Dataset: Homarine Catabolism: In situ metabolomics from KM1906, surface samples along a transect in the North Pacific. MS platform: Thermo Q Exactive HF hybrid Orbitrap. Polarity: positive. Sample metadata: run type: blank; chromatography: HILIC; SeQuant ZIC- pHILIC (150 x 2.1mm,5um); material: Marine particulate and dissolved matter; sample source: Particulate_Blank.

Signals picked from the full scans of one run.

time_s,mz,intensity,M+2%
1162,139.018,3.8e6,-
1162,313.001,4.8e5,-
1162,122.007,4.4e5,-
1163,95.044,3.8e5,-
1171,122.007,4.3e5,-
1171,104.071,3.8e5,-
1171,116.002,3.8e5,-
1172,62.061,3.1e5,-
1176,82.538,4.7e5,-
1176,118.035,3.6e5,-
1183,104.071,3.7e5,-
1189,140.004,4.1e5,-
1189,118.035,3.6e5,-
1192,61.040,7.0e5,-
1192,95.050,3.0e5,-
1194,118.035,3.3e5,-
1197,182.032,7.6e5,36
1197,141.006,3.3e5,-
1202,95.050,2.6e5,-
1205,83.061,3.7e5,-
1206,118.087,8.8e5,-
1207,61.040,5.9e5,-
1209,60.045,6.8e5,-
1209,61.040,6.3e5,-
1210,140.004,3.1e5,-
1215,75.056,4.3e5,-
1225,199.042,5.7e5,-
1225,94.546,3.0e5,-
1235,102.022,4.5e5,-
1235,95.050,2.8e5,-
1238,61.040,6.8e5,-
1258,104.071,4.0e5,-
1261,60.045,6.9e5,-
1265,116.002,3.9e5,-
1267,104.071,3.5e5,-
1267,95.050,3.4e5,-
1269,143.030,2.0e5,-
1272,116.002,4.0e5,-
1276,92.037,2.2e5,-
1286,61.040,7.5e5,-
1286,173.993,2.3e5,-
1289,142.052,7.3e5,-
1289,142.055,2.4e5,-
1291,97.992,4.2e6,-
1291,182.078,2.5e5,-
1292,123.041,2.5e7,-
1292,141.051,5.9e6,-
1293,225.021,7.0e5,-
1293,227.018,2.2e5,-
1294,94.546,2.7e5,-
1295,143.049,9.1e5,-
1295,114.092,8.3e5,-
1298,102.022,5.2e5,-
1301,83.015,4.4e5,-
1301,159.016,2.0e5,-
1303,118.035,4.4e5,-
1305,155.982,9.8e5,-
1306,157.029,2.4e5,-
1308,84.012,5.3e5,-
1308,132.966,2.4e5,-
1309,82.014,2.8e6,-
1309,61.040,7.4e5,-
1310,60.045,8.1e5,-
1310,82.538,5.5e5,-
1310,95.050,4.2e5,-
1310,112.062,2.5e5,-
1311,118.065,2.6e6,-
1311,231.116,1.9e6,-
1311,166.046,9.8e5,-
1311,158.015,6.4e5,-
1311,140.004,4.0e5,-
1311,212.074,2.4e5,-
1311,114.956,2.2e5,-
1313,228.069,4.6e5,-
1313,116.002,4.1e5,-
1314,122.007,4.4e5,-
1314,100.076,2.8e5,-
1316,118.035,4.5e5,-
